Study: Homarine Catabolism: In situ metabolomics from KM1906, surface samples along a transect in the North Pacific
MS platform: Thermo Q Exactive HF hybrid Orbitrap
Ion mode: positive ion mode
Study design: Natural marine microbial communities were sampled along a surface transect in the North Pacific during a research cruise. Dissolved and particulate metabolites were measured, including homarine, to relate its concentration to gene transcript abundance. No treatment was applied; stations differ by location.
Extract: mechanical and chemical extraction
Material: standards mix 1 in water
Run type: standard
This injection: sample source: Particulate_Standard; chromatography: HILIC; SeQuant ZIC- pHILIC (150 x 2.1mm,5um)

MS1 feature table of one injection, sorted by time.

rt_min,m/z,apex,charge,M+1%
14.04,212.165,2.5e4,-,-
14.06,83.039,2.8e4,-,-
14.07,258.955,3.8e4,-,-
14.07,254.999,2.4e4,-,-
14.09,187.000,7.4e4,-,-
14.09,101.028,5.0e4,-,-
14.09,99.532,4.7e4,-,-
14.09,164.136,3.7e4,-,-
14.09,341.104,3.0e4,-,-
14.09,523.896,2.9e4,-,-
14.09,339.264,2.9e4,-,-
14.09,285.005,2.5e4,-,-
14.10,258.127,1.0e5,-,-
14.10,284.004,6.5e4,-,-
14.10,183.033,3.4e4,-,-
14.10,211.097,2.7e4,-,-
14.12,165.064,8.9e4,-,-
14.12,195.122,2.9e4,-,-
14.12,87.092,2.8e4,-,-
14.12,153.033,2.7e4,-,-
14.12,205.086,2.4e4,-,-
14.13,113.060,3.1e4,-,-
14.13,211.062,2.7e4,-,-
14.13,108.081,2.4e4,-,-
14.13,76.076,2.3e4,-,-
14.15,125.091,2.6e4,-,-
14.16,224.979,1.2e5,-,-
14.16,218.975,6.2e4,-,-
14.16,304.977,3.1e4,-,-
14.16,375.116,2.5e4,-,-
14.16,415.982,2.5e4,-,-
14.18,282.970,5.6e4,-,-
14.18,215.019,3.2e4,-,-
14.18,501.914,2.5e4,-,-
14.18,139.050,2.4e4,-,-
14.19,348.967,5.8e4,-,-
14.19,246.021,5.5e4,-,-
14.19,260.001,5.4e4,-,-
14.19,204.994,5.3e4,-,-
14.19,291.023,3.9e4,-,-
14.19,260.988,3.4e4,-,-
14.21,140.997,6.2e4,-,-
14.21,227.249,4.6e4,-,-
14.21,203.998,3.8e4,-,-
14.21,172.153,2.8e4,-,-
14.22,245.025,5.7e4,-,-
14.22,242.977,5.4e4,-,-
14.22,169.122,2.5e4,-,-
14.22,99.988,2.5e4,-,-
14.24,101.028,4.3e4,-,-
14.24,473.964,4.1e4,-,-
14.24,360.181,3.0e4,-,-
14.25,73.532,1.1e5,-,-
14.25,488.041,5.9e4,-,-
14.25,352.981,3.1e4,-,-
14.25,272.143,2.7e4,-,-
14.27,159.008,2.6e4,-,-
14.27,370.991,2.4e4,-,-
14.30,119.036,3.9e4,-,-
14.30,166.050,2.9e4,-,-
14.31,91.030,6.2e4,-,-
14.31,439.995,3.6e4,-,-
14.31,170.118,3.2e4,-,-
14.31,241.004,2.6e4,-,-
14.33,89.060,3.1e4,-,-
14.33,217.006,2.5e4,-,-
14.33,153.091,2.5e4,-,-
14.34,425.044,9.1e4,-,-
14.34,219.989,2.8e4,-,-
14.36,179.054,3.0e4,-,-
14.36,181.122,2.8e4,-,-
14.37,104.050,3.0e4,-,-
14.37,122.687,2.6e4,-,-
14.39,167.061,2.6e4,-,-
14.40,415.982,2.7e4,-,-
14.42,142.048,3.9e4,-,-
14.42,267.976,3.1e4,-,-
14.42,199.053,2.9e4,-,-
14.42,236.953,2.8e4,-,-
14.42,159.065,2.7e4,-,-
14.43,168.990,5.0e4,-,-
14.43,273.012,4.1e4,-,-
14.43,96.056,3.8e4,-,-
14.43,110.060,2.8e4,-,-
14.43,145.934,2.6e4,-,-
14.43,302.998,2.5e4,-,-
14.45,112.062,9.9e4,-,-
14.45,120.056,3.0e4,-,-
14.45,101.060,2.8e4,-,-
14.45,239.964,2.5e4,-,-
14.46,249.996,5.4e4,-,-
14.46,101.028,4.0e4,-,-
14.46,197.995,2.8e4,-,-
14.46,394.007,2.8e4,-,-
14.46,295.059,2.4e4,-,-
14.48,171.138,3.4e4,-,-
14.48,416.979,3.1e4,-,-
14.48,304.248,2.5e4,-,-
14.48,218.003,2.4e4,-,-
14.49,199.169,4.2e4,-,-
